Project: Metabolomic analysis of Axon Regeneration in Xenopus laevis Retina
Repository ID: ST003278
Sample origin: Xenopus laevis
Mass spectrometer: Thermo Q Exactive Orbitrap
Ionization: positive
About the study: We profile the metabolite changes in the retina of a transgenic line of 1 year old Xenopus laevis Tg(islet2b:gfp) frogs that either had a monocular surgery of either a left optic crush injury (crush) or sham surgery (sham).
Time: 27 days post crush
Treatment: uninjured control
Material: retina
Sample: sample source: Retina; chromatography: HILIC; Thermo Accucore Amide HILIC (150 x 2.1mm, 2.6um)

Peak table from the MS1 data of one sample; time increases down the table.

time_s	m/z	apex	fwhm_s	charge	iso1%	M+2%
22	620.4362	1.3e6	4	1	31	7
22	79.9904	1.2e6	4	-	-	-
22	130.1591	1.2e6	4	-	-	-
22	111.0920	1.2e6	4	-	-	-
22	277.1139	1.2e6	4	1	17	-
22	69.0455	1.1e6	4	-	-	-
22	432.2798	1.1e6	4	1	18	-
22	116.1073	1.1e6	4	-	-	-
22	153.1386	1.1e6	4	-	-	-
22	488.3576	1.1e6	4	1	33	-
22	251.1852	1.1e6	4	-	-	-
22	182.1903	1.0e6	4	1	13	-
22	654.3972	1.0e6	4	1	34	25
22	522.3187	1.0e6	4	1	29	28
22	195.1227	1.0e6	4	-	-	-
22	123.0793	9.9e5	4	-	-	-
22	100.1126	9.8e5	4	-	-	-
22	349.1829	9.1e5	4	1	11	-
22	326.3778	9.0e5	4	1	22	-
22	318.2790	9.0e5	4	1	26	-
22	141.1386	8.9e5	4	-	-	-
22	296.2946	8.7e5	4	1	18	-
22	270.2790	8.4e5	4	1	11	-
22	698.4235	8.0e5	4	1	36	24
22	146.9803	7.8e5	4	-	-	-
22	296.2430	7.2e5	4	-	-	-
22	215.1253	7.2e5	4	-	-	-
22	284.3393	7.1e5	4	1	26	-
22	476.3060	7.1e5	4	1	17	-
22	212.1491	7.1e5	4	-	-	-
22	313.1982	7.0e5	4	1	16	-
22	114.1280	6.9e5	4	-	-	-
22	127.1231	6.8e5	4	-	-	-
22	372.2588	6.5e5	4	1	17	-
22	664.4623	6.5e5	4	1	39	-
22	331.2088	6.3e5	4	-	-	-
22	312.2894	6.3e5	4	-	-	-
22	119.1181	6.2e5	4	-	-	-
22	444.3315	6.0e5	4	1	27	-
22	203.1754	6.0e5	4	-	-	-
22	108.0578	5.9e5	4	-	-	-
22	242.2840	5.7e5	4	1	18	-
22	478.2926	5.6e5	4	1	31	32
22	239.1488	5.6e5	4	-	-	-
22	291.2161	5.5e5	4	-	-	-
22	472.3629	5.5e5	4	1	28	-
22	393.2088	5.3e5	4	1	20	-
22	348.3258	5.3e5	4	1	28	-
22	97.0765	5.3e5	4	-	-	-
22	313.3209	5.3e5	4	1	24	-
22	368.4248	5.3e5	4	1	28	-
22	336.2740	5.2e5	4	-	-	-
22	365.1570	5.1e5	4	1	21	-
22	314.3050	5.1e5	4	1	20	-
22	553.3134	5.0e5	4	-	-	-
22	597.3396	4.9e5	4	-	-	-
22	493.3129	4.9e5	4	1	32	-
22	101.1078	4.7e5	4	-	-	-
22	708.4886	4.6e5	4	1	39	-
22	277.1048	4.6e5	5	-	-	-
22	155.1445	4.6e5	5	-	-	-
22	631.3007	4.6e5	4	-	-	-
22	126.1279	4.5e5	4	-	-	-
22	330.3153	4.5e5	5	1	26	-
22	208.1179	4.5e5	4	-	-	-
22	506.3241	4.4e5	4	1	35	35
22	409.1831	4.4e5	4	-	-	-
22	366.2918	4.4e5	4	1	33	43
22	91.0546	4.4e5	4	-	-	-
22	302.2841	4.4e5	4	1	21	-
22	158.1539	4.4e5	4	-	-	-
22	160.1332	4.3e5	5	-	-	-
22	94.0657	4.2e5	4	-	-	-
22	308.2429	4.2e5	4	-	-	-
22	129.1387	4.1e5	4	-	-	-
22	321.1307	4.1e5	4	-	-	-
22	254.2841	4.0e5	5	-	-	-
22	587.2746	4.0e5	4	1	36	39
22	641.3658	3.9e5	5	1	37	-
22	742.4497	3.9e5	4	1	43	28
22	270.3153	3.9e5	4	-	-	-
22	371.0919	3.9e5	4	1	21	-
22	338.2605	3.8e5	4	1	25	35
22	520.3322	3.8e5	4	1	22	-
22	144.1383	3.8e5	5	-	-	-
22	155.1542	3.8e5	4	-	-	-
22	428.3368	3.7e5	4	-	-	-
22	172.1695	3.6e5	5	-	-	-
22	312.3623	3.6e5	4	-	-	-
22	453.2089	3.6e5	4	-	-	-
22	675.3268	3.6e5	5	1	36	-
22	462.2976	3.6e5	4	1	24	23
22	374.3414	3.5e5	4	-	-	-
22	258.2790	3.4e5	4	-	-	-
22	516.3889	3.4e5	4	1	39	-
22	537.3394	3.4e5	4	-	-	-
22	228.2321	3.4e5	4	-	-	-
22	90.0919	3.4e5	4	-	-	-
22	527.2741	3.3e5	4	-	-	-
22	82.0532	3.2e5	6	-	-	-
22	509.2874	3.2e5	5	1	28	-
22	437.2352	3.2e5	4	-	-	-
22	350.1663	3.1e5	15	-	-	-
22	165.1387	3.1e5	5	-	-	-
22	233.0785	3.1e5	6	-	-	-
22	543.2481	3.1e5	4	1	27	38
22	183.1492	3.0e5	5	-	-	-
22	280.2998	3.0e5	4	-	-	-
22	483.2480	2.9e5	4	-	-	-
22	183.1622	2.9e5	5	-	-	-
22	786.4766	2.9e5	4	1	35	-
22	449.2869	2.9e5	4	-	-	-
22	387.0869	2.9e5	4	-	-	-
22	277.0776	2.9e5	6	-	-	-
22	571.3003	2.8e5	4	-	-	-
22	122.0966	2.8e5	5	-	-	-
22	416.2849	2.8e5	4	-	-	-
22	685.3923	2.8e5	5	1	42	-
22	342.3364	2.8e5	6	-	-	-
22	116.1437	2.7e5	4	-	-	-
22	550.3499	2.6e5	4	1	45	35
22	222.1700	2.6e5	5	-	-	-
22	108.0811	2.6e5	4	-	-	-
22	99.0922	2.5e5	5	-	-	-
22	85.0767	2.5e5	4	-	-	-
22	272.2946	2.5e5	5	-	-	-
22	250.2012	2.4e5	5	-	-	-
22	495.0901	2.4e5	4	-	-	-
22	299.3061	2.4e5	4	-	-	-
22	97.0401	2.3e5	5	-	-	-
22	564.3585	2.2e5	4	-	-	-
22	148.0967	2.2e5	6	-	-	-
22	581.3652	2.2e5	4	-	-	-
22	434.2664	2.2e5	4	-	-	-
22	202.1801	2.2e5	5	-	-	-
22	400.3054	2.2e5	4	-	-	-
22	752.5152	2.1e5	4	1	48	-
22	309.2267	2.1e5	7	-	-	-
22	71.0821	2.1e5	4	-	-	-
22	405.0529	2.1e5	4	-	-	-
22	283.1749	2.0e5	5	-	-	-
22	280.1907	2.0e5	5	-	-	-
22	560.4149	2.0e5	4	-	-	-
22	497.2355	2.0e5	5	-	-	-
22	354.2845	1.9e5	4	-	-	-
22	188.1644	1.9e5	6	-	-	-
22	200.2009	1.9e5	5	-	-	-
22	110.0548	1.9e5	5	-	-	-
22	625.3921	1.9e5	4	-	-	-
22	75.0942	1.9e5	4	-	-	-
22	557.1790	1.8e5	7	-	-	-
22	481.2615	1.8e5	4	-	-	-
22	479.0951	1.8e5	4	-	-	-
22	425.2868	1.8e5	5	-	-	-
22	405.2605	1.8e5	5	-	-	-
22	141.1022	1.7e5	4	-	-	-
22	169.1699	1.7e5	4	-	-	-
22	271.2743	1.7e5	4	-	-	-
22	134.0963	1.7e5	6	-	-	-
22	230.2476	1.7e5	6	-	-	-
22	150.1277	1.7e5	4	-	-	-
22	594.3760	1.7e5	4	-	-	-
22	115.1232	1.7e5	4	-	-	-
22	633.2971	1.6e5	5	-	-	-
22	511.0852	1.6e5	5	-	-	-
22	615.3266	1.6e5	4	-	-	-
22	659.3525	1.6e5	4	-	-	-
22	465.2610	1.6e5	6	-	-	-
22	106.0866	1.6e5	4	-	-	-
22	391.1931	1.6e5	5	-	-	-
22	729.4182	1.6e5	5	-	-	-
22	322.1348	1.5e5	5	-	-	-
22	460.3110	1.5e5	4	-	-	-
22	155.1179	1.5e5	6	-	-	-
22	200.2372	1.5e5	6	-	-	-
22	172.1331	1.5e5	4	-	-	-
22	340.3572	1.5e5	5	-	-	-
22	278.2326	1.4e5	5	-	-	-
22	136.1121	1.4e5	8	-	-	-
22	104.1053	1.4e5	10	-	-	-
22	334.2868	1.4e5	5	-	-	-
22	830.5035	1.4e5	4	-	-	-
22	541.2619	1.4e5	7	-	-	-
22	81.9885	1.3e5	5	-	-	-
22	129.1023	1.3e5	4	-	-	-
22	340.3934	1.3e5	5	-	-	-
22	91.0537	1.2e5	4	-	-	-
22	796.5417	1.2e5	4	-	-	-
22	226.9514	1.2e5	4	-	-	-
22	342.2119	1.2e5	4	-	-	-
22	286.3102	1.1e5	5	-	-	-
22	114.0665	1.1e5	4	-	-	-
22	178.1226	1.1e5	5	-	-	-
22	276.2687	1.1e5	4	-	-	-
22	326.2169	1.1e5	4	-	-	-
22	209.2012	1.1e5	4	-	-	-
22	550.6284	1.1e5	4	-	-	-
22	181.1698	1.1e5	4	-	-	-
22	138.0668	1.1e5	10	-	-	-
22	206.1022	1.1e5	6	-	-	-
